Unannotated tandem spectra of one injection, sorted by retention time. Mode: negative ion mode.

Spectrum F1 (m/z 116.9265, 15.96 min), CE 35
59.012 <11> 60.991 <131> 69.022 <8> 72.968 <67> 73.028 <75> 74.992 <29> 99.924 <162> 116.927 <999>

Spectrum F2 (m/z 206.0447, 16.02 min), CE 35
56.994 <31> 74.992 <101> 79.955 <84> 140.963 <42> 166.052 <999> 166.073 <25> 188.937 <50>

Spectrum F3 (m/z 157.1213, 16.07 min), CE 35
74.992 <96> 78.957 <46> 90.969 <999> 113.059 <45> 133.016 <28> 134.970 <28> 144.095 <21> 157.121 <719>

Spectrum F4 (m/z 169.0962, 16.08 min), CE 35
57.033 <44> 67.053 <56> 70.915 <54> 94.991 <59> 125.095 <133> 142.121 <138> 153.090 <100> 165.857 <56> 169.096 <999>

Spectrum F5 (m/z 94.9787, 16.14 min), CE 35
76.968 <999> 94.979 <840>

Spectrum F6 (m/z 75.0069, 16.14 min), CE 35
53.861 <19> 56.817 <20> 59.883 <22> 72.991 <35> 75.007 <999>

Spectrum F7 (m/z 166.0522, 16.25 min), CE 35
60.991 <12> 68.994 <94> 79.955 <355> 80.963 <29> 122.965 <46> 140.976 <24> 166.052 <999>

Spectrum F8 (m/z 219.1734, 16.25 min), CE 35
219.089 <11> 219.129 <11> 219.173 <999> 219.249 <8>

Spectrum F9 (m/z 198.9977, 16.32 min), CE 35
58.992 <252> 68.994 <295> 78.957 <28> 128.995 <999> 132.982 <28> 146.985 <152> 154.958 <180> 172.975 <50> 176.940 <45> 180.954 <38>

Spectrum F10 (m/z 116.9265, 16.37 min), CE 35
60.991 <242> 72.968 <91> 73.028 <169> 74.992 <50> 99.007 <18> 99.924 <195> 116.927 <999>

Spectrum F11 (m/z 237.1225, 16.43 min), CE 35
61.986 <35> 71.985 <23> 78.957 <26> 123.160 <23> 166.052 <206> 193.132 <155> 237.122 <999>

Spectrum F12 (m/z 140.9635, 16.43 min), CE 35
56.994 <30> 74.992 <999> 75.993 <72>

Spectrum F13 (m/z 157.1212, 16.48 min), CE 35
74.992 <125> 75.993 <26> 78.957 <43> 90.969 <999> 113.059 <50> 157.121 <859>

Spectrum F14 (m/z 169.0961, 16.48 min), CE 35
68.948 <49> 71.012 <88> 125.095 <162> 142.121 <107> 169.096 <999>

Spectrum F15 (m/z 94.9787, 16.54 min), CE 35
76.968 <999> 94.979 <853>

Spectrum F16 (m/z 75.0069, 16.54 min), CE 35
63.663 <22> 72.991 <43> 75.007 <999>

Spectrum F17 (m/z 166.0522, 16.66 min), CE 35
60.991 <16> 68.994 <98> 79.955 <352> 80.963 <20> 122.031 <8> 122.966 <43> 140.976 <28> 166.052 <999>

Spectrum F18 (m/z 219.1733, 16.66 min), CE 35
78.957 <5> 219.174 <999>

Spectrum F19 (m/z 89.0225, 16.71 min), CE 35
59.012 <50> 71.012 <26> 73.009 <38> 89.023 <999>

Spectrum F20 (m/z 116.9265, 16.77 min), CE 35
59.012 <13> 60.991 <192> 72.968 <66> 73.028 <114> 74.992 <21> 99.924 <155> 116.926 <999>

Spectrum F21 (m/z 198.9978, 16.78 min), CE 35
58.992 <198> 68.994 <266> 78.957 <41> 128.995 <999> 129.034 <23> 130.990 <28> 132.982 <35> 146.986 <134> 154.958 <119> 172.975 <35> 176.940 <42> 180.954 <25>

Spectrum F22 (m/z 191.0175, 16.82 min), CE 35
81.870 <105> 85.028 <444> 87.007 <912> 101.077 <86> 111.007 <999> 126.982 <101> 154.945 <100> 164.937 <261> 168.959 <101> 176.028 <96>

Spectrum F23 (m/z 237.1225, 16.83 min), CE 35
59.012 <26> 64.949 <18> 78.957 <23> 166.052 <159> 177.108 <23> 193.133 <150> 237.122 <999>

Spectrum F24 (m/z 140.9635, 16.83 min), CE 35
56.994 <33> 74.992 <999> 75.993 <71> 117.039 <27> 122.965 <28> 140.964 <30>

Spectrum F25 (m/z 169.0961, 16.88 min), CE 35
82.038 <75> 94.991 <81> 102.015 <86> 105.037 <80> 125.096 <161> 142.122 <149> 169.096 <999>

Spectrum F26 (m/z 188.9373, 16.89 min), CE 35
56.994 <610> 59.984 <96> 71.914 <29> 74.992 <40> 99.041 <37> 102.054 <42> 114.963 <115> 148.959 <243> 162.958 <38> 188.937 <999>

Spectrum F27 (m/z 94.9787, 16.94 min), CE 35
76.968 <999> 94.979 <802>

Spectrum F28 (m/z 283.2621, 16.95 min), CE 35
78.957 <27> 84.056 <19> 89.050 <18> 166.052 <83> 190.143 <22> 256.923 <25> 283.262 <999>

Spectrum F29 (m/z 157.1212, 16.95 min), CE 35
74.992 <102> 78.957 <39> 90.969 <999> 113.059 <37> 133.017 <22> 157.121 <794>

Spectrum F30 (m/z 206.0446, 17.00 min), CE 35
56.994 <49> 74.992 <121> 79.955 <76> 140.963 <75> 158.974 <40> 166.052 <999> 188.937 <86>

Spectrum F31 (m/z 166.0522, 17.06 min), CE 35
60.991 <16> 68.994 <96> 79.955 <340> 80.963 <33> 122.031 <8> 122.965 <45> 140.976 <31> 166.052 <999>

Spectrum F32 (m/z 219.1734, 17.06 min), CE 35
219.076 <7> 219.173 <999> 219.219 <6> 219.258 <13>

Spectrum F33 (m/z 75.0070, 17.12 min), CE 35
52.935 <20> 53.312 <17> 54.059 <21> 55.113 <23> 57.562 <23> 72.991 <49> 75.007 <999>

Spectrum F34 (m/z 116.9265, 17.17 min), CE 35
59.012 <18> 60.991 <185> 72.968 <82> 73.028 <137> 74.992 <33> 87.019 <10> 90.969 <11> 99.007 <14> 99.924 <168> 116.927 <999>

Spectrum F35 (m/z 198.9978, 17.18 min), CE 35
58.992 <208> 68.994 <245> 78.957 <32> 128.995 <999> 132.982 <32> 146.986 <164> 154.957 <131> 172.974 <30> 176.940 <43>

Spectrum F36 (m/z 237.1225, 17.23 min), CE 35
61.987 <26> 166.052 <193> 193.133 <119> 237.122 <999>

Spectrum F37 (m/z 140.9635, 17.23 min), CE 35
56.994 <33> 74.992 <999> 75.993 <60> 140.963 <36>

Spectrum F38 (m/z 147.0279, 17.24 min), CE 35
75.076 <417> 87.007 <586> 129.066 <430> 147.027 <999>

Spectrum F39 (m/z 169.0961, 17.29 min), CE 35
53.913 <42> 54.934 <48> 71.012 <67> 76.979 <55> 97.966 <56> 125.095 <172> 130.126 <52> 142.122 <76> 169.096 <999>

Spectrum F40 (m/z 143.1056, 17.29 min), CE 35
50.001 <32> 64.986 <40> 74.992 <52> 76.989 <428> 78.998 <51> 83.048 <45> 87.044 <45> 99.924 <839> 143.106 <999>

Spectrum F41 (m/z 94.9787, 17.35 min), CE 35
76.968 <999> 94.979 <811>

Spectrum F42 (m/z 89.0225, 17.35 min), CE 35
71.012 <24> 73.009 <45> 87.007 <27> 89.022 <999>

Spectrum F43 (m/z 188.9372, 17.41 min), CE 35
56.994 <649> 59.984 <103> 99.041 <31> 114.963 <105> 148.960 <72> 162.958 <35> 188.937 <999>

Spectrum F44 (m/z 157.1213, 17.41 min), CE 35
74.992 <64> 78.957 <39> 90.946 <20> 90.969 <999> 113.059 <43> 157.121 <773>

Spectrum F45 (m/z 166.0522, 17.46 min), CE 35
56.994 <8> 60.991 <30> 68.994 <99> 79.955 <371> 80.963 <24> 122.965 <70> 140.976 <48> 166.052 <999>

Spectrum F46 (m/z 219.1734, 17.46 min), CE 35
219.082 <10> 219.130 <8> 219.138 <6> 219.173 <999> 219.252 <10> 219.274 <5>

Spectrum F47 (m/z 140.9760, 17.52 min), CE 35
56.994 <80> 60.991 <34> 74.992 <999> 75.993 <101> 122.965 <37>

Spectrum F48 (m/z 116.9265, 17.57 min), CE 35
54.039 <14> 59.012 <22> 60.991 <314> 72.968 <164> 73.028 <213> 74.992 <45> 80.994 <20> 99.006 <22> 99.924 <186> 102.942 <20> 105.920 <17> 116.926 <999>

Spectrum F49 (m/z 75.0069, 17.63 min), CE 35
50.875 <18> 55.139 <18> 72.991 <41> 75.007 <999>

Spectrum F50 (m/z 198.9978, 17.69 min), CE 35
58.990 <23> 58.992 <184> 68.994 <302> 128.995 <999> 146.985 <155> 154.958 <83> 176.940 <22>

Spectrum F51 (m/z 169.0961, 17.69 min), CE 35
71.012 <51> 91.928 <47> 125.095 <196> 169.096 <999>

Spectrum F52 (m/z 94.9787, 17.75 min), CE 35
76.968 <999> 94.979 <841>

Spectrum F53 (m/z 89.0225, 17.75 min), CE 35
58.907 <20> 59.012 <32> 71.012 <46> 73.010 <41> 77.077 <21> 82.044 <25> 89.022 <999>

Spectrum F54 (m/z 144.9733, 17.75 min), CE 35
56.994 <999> 60.991 <136> 83.048 <80> 99.041 <61> 100.984 <170> 101.059 <101> 121.855 <23>

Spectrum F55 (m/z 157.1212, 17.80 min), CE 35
74.992 <44> 90.969 <999> 113.059 <63> 157.121 <981>

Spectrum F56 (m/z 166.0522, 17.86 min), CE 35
56.994 <14> 60.991 <48> 68.994 <134> 79.955 <357> 80.963 <34> 122.965 <151> 140.976 <97> 166.052 <999>

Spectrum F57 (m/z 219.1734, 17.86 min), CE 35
219.088 <13> 219.173 <999> 219.196 <6> 219.218 <11> 219.244 <5> 219.269 <10>

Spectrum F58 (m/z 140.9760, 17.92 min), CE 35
56.994 <216> 60.992 <61> 74.992 <999> 75.993 <91> 122.965 <92> 124.947 <27> 140.976 <59>

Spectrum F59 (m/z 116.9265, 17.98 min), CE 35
59.012 <23> 60.991 <283> 71.048 <13> 72.968 <99> 73.028 <163> 74.992 <19> 88.081 <13> 94.096 <15> 99.924 <199> 116.926 <999>

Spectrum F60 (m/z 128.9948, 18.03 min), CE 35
58.992 <739> 68.994 <650> 85.028 <92> 128.995 <999>

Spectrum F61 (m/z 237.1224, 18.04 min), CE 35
82.037 <22> 166.052 <137> 193.132 <154> 237.122 <999>

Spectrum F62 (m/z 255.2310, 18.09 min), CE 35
61.899 <11> 139.117 <14> 194.974 <16> 255.231 <999>

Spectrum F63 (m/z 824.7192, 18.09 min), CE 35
70.022 <169> 166.052 <420> 187.919 <198> 194.051 <222> 395.898 <214> 460.482 <210> 468.362 <206> 494.301 <292> 506.829 <480> 612.790 <999>

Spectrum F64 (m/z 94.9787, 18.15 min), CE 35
76.968 <999> 94.979 <844>

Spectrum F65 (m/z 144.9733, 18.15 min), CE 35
56.994 <999> 60.991 <142> 99.041 <43> 100.984 <191>

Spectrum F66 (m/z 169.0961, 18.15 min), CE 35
59.052 <53> 71.012 <95> 122.965 <162> 124.970 <102> 125.095 <81> 142.122 <73> 142.981 <75> 169.096 <999>

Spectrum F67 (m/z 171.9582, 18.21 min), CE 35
54.958 <134> 65.994 <395> 154.945 <999> 154.958 <735>

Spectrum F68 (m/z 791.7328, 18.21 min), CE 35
59.978 <649> 74.015 <721> 79.903 <994> 208.833 <999> 436.762 <878> 530.010 <898>

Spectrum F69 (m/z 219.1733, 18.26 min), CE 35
219.094 <9> 219.130 <8> 219.173 <999> 219.208 <12> 219.265 <9>

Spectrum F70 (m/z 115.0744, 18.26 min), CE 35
57.974 <50> 59.012 <111> 68.994 <135> 71.012 <999> 71.049 <237> 74.992 <128> 87.055 <68> 115.074 <745>

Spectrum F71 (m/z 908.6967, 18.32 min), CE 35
104.087 <449> 166.052 <999> 342.700 <570> 346.414 <515> 376.047 <588> 387.470 <551> 554.617 <570> 612.797 <634> 824.746 <592>

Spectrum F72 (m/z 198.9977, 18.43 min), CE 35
58.992 <205> 68.994 <232> 78.957 <38> 128.995 <999> 146.985 <159>

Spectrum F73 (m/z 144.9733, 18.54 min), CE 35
56.994 <999> 60.991 <143> 99.041 <30> 100.984 <181>

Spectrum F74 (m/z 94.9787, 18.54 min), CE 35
76.968 <999> 94.979 <836>

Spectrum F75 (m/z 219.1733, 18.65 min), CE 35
60.991 <11> 219.173 <999>

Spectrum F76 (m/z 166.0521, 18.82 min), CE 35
56.994 <26> 59.983 <8> 60.991 <110> 68.994 <214> 79.955 <346> 80.963 <27> 96.986 <11> 122.030 <21> 122.930 <7> 122.965 <335> 140.976 <213> 166.052 <999>

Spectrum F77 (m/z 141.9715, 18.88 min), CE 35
60.991 <617> 75.993 <308> 84.998 <270> 97.982 <999> 107.056 <266>

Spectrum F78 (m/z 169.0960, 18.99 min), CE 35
84.960 <77> 125.095 <104> 169.096 <999>

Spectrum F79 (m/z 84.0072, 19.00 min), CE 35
51.911 <779> 55.744 <999> 71.322 <920> 72.589 <996> 75.271 <993>

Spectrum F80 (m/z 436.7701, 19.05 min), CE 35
72.968 <35> 236.859 <999> 254.870 <31>

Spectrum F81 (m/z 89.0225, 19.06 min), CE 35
59.012 <49> 71.012 <36> 73.009 <26> 89.023 <999>

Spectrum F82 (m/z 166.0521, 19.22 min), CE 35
60.991 <18> 68.994 <192> 79.955 <365> 80.963 <27> 122.031 <8> 122.965 <50> 140.976 <28> 166.052 <999>

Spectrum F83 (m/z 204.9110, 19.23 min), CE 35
56.994 <762> 59.984 <137> 64.049 <21> 72.968 <56> 97.955 <27> 99.041 <38> 114.963 <158> 120.970 <38> 130.936 <34> 149.874 <24> 204.911 <999>

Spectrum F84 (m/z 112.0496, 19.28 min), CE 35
52.309 <44> 53.202 <46> 54.640 <51> 60.300 <44> 63.361 <46> 65.379 <57> 68.621 <50> 68.994 <392> 72.827 <59> 112.050 <999>

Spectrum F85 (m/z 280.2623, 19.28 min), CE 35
50.060 <423> 58.028 <487> 144.075 <495> 179.922 <450> 280.262 <999>

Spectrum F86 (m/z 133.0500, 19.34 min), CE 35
68.994 <85> 76.095 <55> 90.969 <115> 115.001 <64> 133.050 <999>

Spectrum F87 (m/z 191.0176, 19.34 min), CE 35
78.957 <939> 85.028 <254> 87.007 <621> 111.007 <999>

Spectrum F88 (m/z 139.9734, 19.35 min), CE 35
56.994 <79> 60.991 <500> 68.973 <48> 72.967 <119> 74.992 <133> 78.957 <61> 95.984 <999>

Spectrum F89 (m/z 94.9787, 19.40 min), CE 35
76.968 <999> 94.979 <749>

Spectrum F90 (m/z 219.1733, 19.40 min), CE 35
60.991 <19> 219.173 <999>

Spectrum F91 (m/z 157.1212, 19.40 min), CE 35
56.994 <27> 60.991 <59> 62.023 <16> 65.965 <17> 74.992 <592> 75.993 <91> 90.969 <97> 94.979 <29> 102.054 <20> 113.059 <47> 113.095 <23> 157.121 <999>

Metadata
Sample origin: Mus musculus
Mass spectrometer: Thermo Q Exactive Orbitrap
Study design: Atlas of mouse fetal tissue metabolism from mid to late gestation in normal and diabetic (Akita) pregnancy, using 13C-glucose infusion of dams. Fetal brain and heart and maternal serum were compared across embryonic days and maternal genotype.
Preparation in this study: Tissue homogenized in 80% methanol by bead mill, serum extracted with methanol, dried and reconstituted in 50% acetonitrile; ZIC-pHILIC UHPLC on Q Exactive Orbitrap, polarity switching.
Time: embryonic day 12
Genotype: wild type dam
Treatment: 13C-glucose infusion of dam for 3 hours
Health: normal pregnancy (euglycemic)
Material: fetal brain
Study: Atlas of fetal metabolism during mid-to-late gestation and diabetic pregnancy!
